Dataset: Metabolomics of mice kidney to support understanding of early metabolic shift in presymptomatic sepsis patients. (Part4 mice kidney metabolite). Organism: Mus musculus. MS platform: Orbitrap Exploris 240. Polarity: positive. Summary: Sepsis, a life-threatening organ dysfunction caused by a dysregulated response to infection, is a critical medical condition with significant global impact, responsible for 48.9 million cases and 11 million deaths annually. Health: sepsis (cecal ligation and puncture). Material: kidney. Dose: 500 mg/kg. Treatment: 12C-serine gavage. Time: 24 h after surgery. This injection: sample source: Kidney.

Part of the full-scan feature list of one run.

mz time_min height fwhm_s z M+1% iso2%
132.958 0.09 8.9e5 9 - - -
117.959 0.16 5.2e5 8 - - -
150.969 0.18 5.6e5 9 - - -
159.013 0.22 7.5e5 33 - - -
431.819 0.26 3.6e5 36 - - -
117.959 0.29 2.2e6 8 1 1 9
132.958 0.29 1.8e6 8 1 2 -
150.969 0.29 9.7e5 12 1 2 2
79.956 0.29 4.8e5 16 - - -
191.972 0.29 4.2e5 43 - - -
264.873 0.29 4.1e5 14 1 6 8
135.969 0.29 4.1e5 45 - - -
89.964 0.32 6.7e5 8 - - -
118.086 0.52 8.0e5 11 - - -
89.964 0.52 5.5e5 4 - - -
118.086 0.57 8.1e5 4 - - -
118.086 0.67 8.1e5 18 - - -
89.964 0.70 6.0e5 9 - - -
117.959 0.79 1.4e6 9 - - -
89.964 0.79 6.5e5 4 - - -
89.964 0.85 6.7e5 6 - - -
117.959 0.90 1.6e6 8 - - -
305.148 0.91 1.8e6 3 1 12 40
204.220 0.91 8.4e5 3 1 12 -
449.078 0.91 4.5e5 3 1 17 42
303.148 0.92 1.4e6 3 1 13 -
265.145 0.92 1.2e6 3 1 12 45
293.119 0.92 1.1e6 3 1 11 44
112.112 0.92 6.5e5 5 1 8 -
84.960 1.00 2.6e6 2 1 1 1
119.019 1.01 2.6e6 3 1 2 14
101.008 1.01 1.5e6 3 1 13 14
216.951 1.01 1.2e6 3 1 13 14
218.984 1.01 1.0e6 3 1 24 29
132.998 1.01 9.1e5 3 1 3 22
130.965 1.01 8.8e5 3 - - -
234.961 1.01 7.2e5 3 1 13 14
148.976 1.01 5.5e5 3 - - -
102.970 1.01 5.0e5 3 - - -
114.988 1.01 4.6e5 3 1 14 94
232.999 1.01 4.5e5 3 1 23 26
89.107 1.02 1.5e6 3 1 5 -
105.003 1.02 9.6e5 4 1 13 18
133.097 1.06 1.7e6 2 1 5 -
115.087 1.06 5.9e5 3 - - -
155.079 1.07 6.7e5 3 - - -
158.964 1.08 2.5e6 3 - - -
174.938 1.08 2.4e6 2 - - -
106.950 1.08 2.1e6 2 - - -
298.187 1.08 1.2e6 5 1 13 -
177.061 1.08 4.9e5 3 - - -
171.053 1.08 3.8e5 3 - - -
311.036 1.08 3.5e5 2 - - -
190.912 1.09 1.9e6 2 - - -
142.948 1.09 1.9e6 3 - - -
212.852 1.09 1.8e6 3 - - -
185.069 1.09 1.6e6 3 - - -
158.922 1.09 1.1e6 3 - - -
124.923 1.09 1.0e6 2 - - -
174.896 1.09 8.4e5 3 - - -
120.966 1.09 7.9e5 3 - - -
300.863 1.09 7.8e5 3 - - -
198.876 1.09 7.3e5 3 - - -
278.881 1.09 5.6e5 3 - - -
182.902 1.09 4.8e5 3 - - -
262.907 1.09 4.5e5 3 - - -
284.889 1.09 4.0e5 3 - - -
294.855 1.09 3.8e5 3 - - -
327.010 1.09 3.6e5 3 - - -
96.922 1.10 1.7e6 2 - - -
84.081 1.10 1.5e6 4 1 5 -
129.102 1.10 5.3e5 4 - - -
76.039 1.11 2.6e6 2 - - -
285.121 1.11 1.8e6 2 - - -
383.116 1.11 1.8e6 2 - - -
263.013 1.11 8.5e5 3 - - -
303.214 1.11 6.9e5 3 - - -
278.987 1.11 4.5e5 3 - - -
234.145 1.11 4.0e5 5 - - -
218.150 1.12 2.5e6 5 1 9 -
169.986 1.12 1.8e6 2 - - -
412.113 1.12 1.7e6 3 - - -
185.960 1.12 1.6e6 2 - - -
191.139 1.12 1.0e6 3 - - -
161.128 1.12 9.6e5 3 - - -
213.098 1.12 7.8e5 3 - - -
155.043 1.12 6.5e5 3 - - -
201.934 1.12 5.6e5 2 - - -
217.032 1.12 4.6e5 3 - - -
194.033 1.12 3.5e5 2 - - -
88.039 1.14 2.2e6 3 1 3 -
309.166 1.14 1.2e6 5 - - -
206.055 1.14 1.1e6 4 - - -
178.059 1.14 1.0e6 3 - - -
163.978 1.14 9.0e5 3 - - -
74.024 1.14 6.7e5 3 - - -
87.055 1.14 6.4e5 3 - - -
398.034 1.14 6.3e5 2 - - -
157.074 1.14 6.1e5 3 - - -
95.060 1.14 5.0e5 4 - - -
251.037 1.15 1.5e6 3 - - -
222.029 1.15 8.6e5 4 - - -
275.171 1.15 7.9e5 3 - - -
86.096 1.15 7.8e5 3 - - -
262.140 1.15 7.3e5 3 - - -
282.155 1.15 5.7e5 3 - - -
373.068 1.15 5.1e5 3 - - -
310.113 1.15 5.0e5 5 1 18 -
193.082 1.15 4.0e5 3 - - -
216.063 1.16 3.9e5 3 - - -
243.109 1.17 1.4e6 3 - - -
130.086 1.17 1.4e6 3 - - -
290.100 1.17 1.2e6 3 - - -
189.980 1.17 5.5e5 3 - - -
220.093 1.17 5.3e5 3 - - -
91.058 1.17 4.8e5 2 - - -
262.151 1.18 1.5e6 2 - - -
276.155 1.18 1.2e6 3 - - -
102.055 1.18 1.1e6 3 - - -
248.161 1.18 1.0e6 5 - - -
326.108 1.18 6.9e5 3 - - -
148.097 1.18 6.9e5 3 - - -
279.155 1.18 5.4e5 3 - - -
290.087 1.18 4.6e5 3 - - -
257.124 1.19 5.5e5 4 - - -
236.113 1.19 3.9e5 5 - - -
203.175 1.20 2.4e6 2 - - -
84.044 1.20 1.6e6 4 1 7 -
177.087 1.20 9.4e5 3 - - -
221.077 1.20 4.5e5 5 - - -
432.222 1.21 2.2e6 3 - - -
162.124 1.21 1.8e6 3 1 6 -
158.092 1.21 1.6e6 3 - - -
116.071 1.21 1.5e6 4 - - -
176.116 1.21 1.2e6 3 - - -
104.107 1.21 1.1e6 2 - - -
280.092 1.21 4.8e5 2 - - -
124.087 1.22 1.6e6 2 - - -
149.064 1.22 1.5e6 3 - - -
247.985 1.22 9.3e5 3 - - -
157.108 1.22 5.8e5 3 - - -
153.092 1.22 4.7e5 3 - - -
76.076 1.22 4.3e5 4 - - -
198.097 1.23 1.9e6 4 - - -
180.087 1.23 1.0e6 5 - - -
134.117 1.23 6.7e5 4 - - -
349.033 1.23 6.2e5 3 - - -
132.102 1.23 5.8e5 5 - - -
154.134 1.23 5.4e5 3 - - -
282.118 1.23 4.3e5 3 - - -
232.140 1.24 1.0e6 5 - - -
207.098 1.24 4.6e5 3 - - -
262.151 1.26 2.3e6 3 - - -
141.999 1.26 9.0e5 3 - - -
335.193 1.26 8.8e5 3 - - -
234.108 1.26 8.8e5 3 - - -
389.132 1.26 4.8e5 4 - - -
160.964 1.26 4.4e5 3 - - -
243.183 1.27 6.5e5 3 - - -
90.091 1.27 5.1e5 5 - - -
249.072 1.27 4.2e5 4 - - -
85.028 1.27 3.7e5 7 - - -
207.207 1.28 2.0e6 3 - - -
289.162 1.28 6.5e5 3 - - -
203.053 1.29 5.2e5 5 - - -
205.082 1.29 4.2e5 3 - - -
235.165 1.30 2.7e6 4 1 11 -
217.082 1.30 3.8e5 5 - - -
237.181 1.31 1.0e6 5 - - -
363.235 1.32 7.5e5 3 - - -
241.129 1.32 5.8e5 4 - - -
190.107 1.32 5.3e5 6 - - -
176.103 1.32 5.1e5 5 - - -
250.985 1.32 3.8e5 3 - - -
168.087 1.33 2.5e6 4 1 7 -
259.086 1.33 2.2e6 3 1 8 -
166.053 1.33 1.6e6 3 - - -
117.959 1.33 1.1e6 13 - - -
244.079 1.33 1.0e6 3 - - -
132.102 1.33 9.8e5 3 - - -
118.090 1.33 6.7e5 5 - - -
159.076 1.33 6.6e5 5 - - -
133.050 1.33 6.1e5 3 - - -
258.110 1.33 5.7e5 5 - - -
204.098 1.33 5.6e5 5 - - -
260.053 1.33 5.5e5 3 - - -
262.103 1.33 5.2e5 4 - - -
186.087 1.33 3.5e5 3 - - -
177.087 1.34 2.4e6 3 - - -
147.076 1.34 2.1e6 3 - - -
204.087 1.34 2.0e6 3 1 8 -
150.076 1.34 9.2e5 4 - - -
186.076 1.34 8.4e5 3 - - -
426.985 1.34 7.6e5 2 - - -
224.993 1.34 7.0e5 3 - - -
286.961 1.34 6.8e5 3 - - -
222.097 1.34 6.3e5 3 - - -
235.092 1.34 5.7e5 3 - - -
126.055 1.34 4.5e5 3 - - -
201.087 1.34 4.3e5 4 - - -
184.073 1.34 4.2e5 3 - - -
262.140 1.35 1.4e6 3 - - -
290.100 1.35 8.8e5 3 - - -
303.178 1.36 2.0e6 3 - - -
276.167 1.36 1.6e6 3 - - -
69.033 1.36 1.0e6 3 - - -
319.161 1.36 8.8e5 3 - - -
90.055 1.36 7.3e5 3 - - -
264.108 1.36 5.0e5 3 - - -
159.051 1.36 5.0e5 3 - - -
110.071 1.36 4.8e5 4 - - -
175.071 1.36 4.3e5 3 - - -
130.086 1.36 4.1e5 3 - - -
291.130 1.38 1.6e6 3 - - -
117.959 1.38 1.2e6 3 - - -
290.146 1.38 6.7e5 3 - - -
114.055 1.39 5.2e5 5 - - -
288.248 1.39 4.9e5 3 - - -
332.274 1.40 2.7e6 3 - - -
202.078 1.40 2.6e6 4 1 13 -
323.218 1.40 1.7e6 2 - - -
69.137 1.40 1.3e6 3 - - -
341.331 1.40 1.1e6 3 - - -
191.102 1.40 8.7e5 3 - - -
172.166 1.40 8.3e5 4 - - -
203.086 1.40 7.8e5 5 - - -
275.135 1.40 5.4e5 3 - - -
111.148 1.40 5.2e5 4 - - -
102.091 1.41 2.2e6 4 - - -
85.028 1.41 1.1e6 4 - - -
163.110 1.41 9.2e5 4 - - -
248.124 1.41 8.7e5 3 - - -
69.045 1.41 7.9e5 5 - - -
117.959 1.42 1.3e6 7 - - -
245.077 1.42 4.5e5 3 - - -
263.087 1.42 4.0e5 3 - - -
247.042 1.43 1.2e6 3 - - -
235.092 1.43 1.0e6 3 - - -
234.097 1.43 5.2e5 5 - - -
89.964 1.43 4.8e5 23 - - -
263.016 1.43 3.5e5 3 - - -
114.091 1.44 1.3e6 3 - - -
304.162 1.45 2.7e6 3 1 11 -
161.092 1.46 1.8e6 3 - - -
337.161 1.46 1.5e6 4 1 13 -
71.068 1.46 1.3e6 3 - - -
222.097 1.46 7.1e5 3 - - -
221.113 1.46 6.7e5 3 - - -
205.082 1.46 6.6e5 3 - - -
186.076 1.46 5.7e5 6 1 7 -
559.194 1.46 5.4e5 3 - - -
514.172 1.48 1.9e6 3 1 38 -
215.995 1.48 1.3e6 3 - - -
684.163 1.48 1.1e6 3 - - -
204.087 1.48 1.0e6 5 1 11 -
138.052 1.48 1.0e6 3 - - -
285.053 1.48 1.0e6 3 - - -
399.108 1.48 9.7e5 3 - - -
445.138 1.48 7.4e5 3 1 21 -
231.134 1.48 7.0e5 3 1 12 -
384.144 1.48 4.2e5 3 - - -
244.079 1.50 8.6e5 5 1 12 -
120.066 1.50 5.7e5 3 - - -
73.969 1.50 3.6e5 67 - - -
138.055 1.51 2.3e6 3 1 8 -
173.042 1.51 1.3e6 3 - - -
168.087 1.51 7.6e5 3 - - -
150.076 1.51 4.2e5 3 - - -
273.119 1.53 6.2e5 3 - - -
192.123 1.53 6.0e5 3 - - -
345.078 1.54 9.2e5 2 - - -
147.076 1.54 7.8e5 3 - - -
218.150 1.56 1.7e6 3 - - -
191.103 1.56 1.6e6 2 - - -
133.074 1.56 1.6e6 3 - - -
263.087 1.56 1.1e6 2 - - -
252.163 1.56 9.3e5 2 - - -
134.027 1.56 7.0e5 2 - - -
276.119 1.56 6.9e5 3 - - -
218.113 1.56 6.4e5 3 - - -
162.956 1.56 5.1e5 3 - - -
347.229 1.56 4.9e5 3 - - -
130.086 1.56 4.9e5 3 - - -
296.134 1.56 4.6e5 5 1 9 -
200.103 1.56 4.3e5 3 - - -
161.092 1.56 4.1e5 3 - - -
220.118 1.56 4.0e5 3 - - -
188.128 1.56 4.0e5 3 - - -
203.103 1.56 3.7e5 2 - - -
102.055 1.56 3.6e5 3 - - -
187.071 1.56 3.5e5 3 - - -
232.001 1.56 3.5e5 3 - - -
201.087 1.57 2.0e6 3 1 7 -
244.165 1.57 1.6e6 3 - - -
249.108 1.57 1.1e6 3 - - -
148.060 1.57 7.0e5 3 - - -
244.129 1.59 5.8e5 3 - - -
260.197 1.59 4.0e5 3 - - -
135.121 1.60 2.7e6 3 1 4 -
169.097 1.60 1.4e6 3 1 7 -
152.071 1.60 5.9e5 3 - - -
361.165 1.61 8.4e5 3 1 19 -
186.106 1.62 2.4e6 3 1 7 4
277.103 1.62 1.0e6 3 1 13 -
260.124 1.62 7.6e5 3 - - -
132.102 1.62 4.3e5 3 - - -
459.184 1.62 3.8e5 3 - - -
171.076 1.63 1.2e6 4 1 8 -
222.112 1.63 8.7e5 15 1 15 -
259.092 1.63 8.0e5 3 1 13 -
116.107 1.65 1.9e6 2 1 6 -
257.124 1.66 5.6e5 4 1 10 -
175.108 1.66 4.0e5 4 1 6 -
217.118 1.67 9.9e5 4 1 10 -
148.133 1.67 6.1e5 4 1 8 -
288.228 1.68 8.8e5 4 1 12 -
217.068 1.68 7.3e5 4 1 8 -
163.060 1.68 4.3e5 4 - - -
117.959 1.69 1.2e6 12 - - -
188.115 1.71 1.1e6 4 2 15 -
375.224 1.71 8.5e5 4 1 16 -
74.096 1.72 1.5e6 2 1 5 -
248.113 1.73 9.7e5 4 1 9 -
89.964 1.73 5.2e5 6 - - -
190.107 1.73 3.8e5 4 - - -
117.959 1.74 1.4e6 5 1 1 10
69.045 1.74 5.1e5 13 - - -
248.160 1.74 4.5e5 3 - - -
204.147 1.77 6.5e5 3 - - -
89.964 1.77 5.1e5 10 - - -
302.067 1.77 4.9e5 3 - - -
176.139 1.78 9.2e5 3 - - -
144.048 1.78 4.9e5 3 - - -
198.087 1.78 4.9e5 3 - - -
179.128 1.78 4.1e5 14 2 20 -
232.129 1.79 2.0e6 3 1 10 2
171.076 1.79 3.9e5 4 - - -
317.193 1.79 3.5e5 3 - - -
173.092 1.80 6.8e5 3 - - -
260.124 1.80 3.6e5 3 - - -
375.710 1.81 2.0e6 3 2 32 -
229.118 1.81 1.7e6 3 1 9 -
399.145 1.81 1.4e6 3 1 15 -
278.117 1.81 9.2e5 3 - - -
80.049 1.81 9.1e5 11 - - -
259.668 1.81 5.6e5 3 2 24 -
324.059 1.82 5.5e5 3 1 25 -
235.119 1.82 4.6e5 3 - - -
119.090 1.83 2.2e6 3 1 2 -
406.164 1.83 1.6e6 3 1 18 -
289.085 1.83 1.4e6 3 1 10 16
218.011 1.83 1.3e6 3 1 8 6
405.155 1.83 8.0e5 3 - - -
694.240 1.83 6.3e5 3 - - -
255.098 1.83 5.6e5 3 1 14 -
123.055 1.83 5.0e5 5 1 7 -
577.162 1.83 4.7e5 3 1 29 -
693.233 1.83 4.6e5 3 - - -
522.235 1.83 3.7e5 3 - - -
160.133 1.84 1.9e6 4 1 8 -
176.164 1.84 8.1e5 3 - - -
116.107 1.84 4.7e5 3 - - -
177.087 1.86 2.7e6 3 1 6 -
389.214 1.86 6.3e5 3 - - -
144.048 1.88 2.0e6 2 - - -
80.049 1.88 1.8e6 10 1 5 -
104.071 1.88 1.2e6 3 - - -
289.187 1.88 1.1e6 3 1 12 -
287.117 1.88 7.5e5 3 1 13 -
260.172 1.88 3.9e5 3 - - -
347.203 1.88 3.8e5 2 - - -
117.959 1.89 1.2e6 6 - - -
222.112 1.89 9.9e5 5 - - -
245.113 1.89 8.6e5 3 1 11 -
256.275 1.89 8.5e5 2 - - -
207.098 1.89 7.5e5 3 - - -
104.107 1.89 7.2e5 19 - - -
255.145 1.89 4.7e5 3 - - -
140.143 1.89 4.5e5 2 - - -
358.113 1.89 3.8e5 3 - - -
261.145 1.90 7.1e5 3 - - -
346.209 1.90 5.0e5 3 - - -
244.111 1.90 4.6e5 3 - - -
246.156 1.91 2.6e6 3 1 10 -
241.130 1.91 1.0e6 3 - - -
74.060 1.91 5.3e5 3 - - -
131.118 1.92 8.4e5 3 1 6 -
84.044 1.94 2.0e6 4 1 4 -
145.050 1.94 1.2e6 4 1 5 -
289.187 1.95 1.2e6 3 1 11 -
246.181 1.96 2.4e6 4 1 13 -
173.092 1.96 1.2e6 4 1 7 -
76.039 1.96 5.3e5 4 - - -
276.167 1.97 1.9e6 4 1 11 2
117.959 1.97 1.2e6 8 - - -
212.113 1.97 6.5e5 4 1 8 -
203.103 1.97 4.4e5 14 1 8 -
234.108 1.97 3.5e5 3 - - -
217.068 1.98 7.6e5 4 1 8 -
272.172 2.01 2.0e6 4 1 12 -
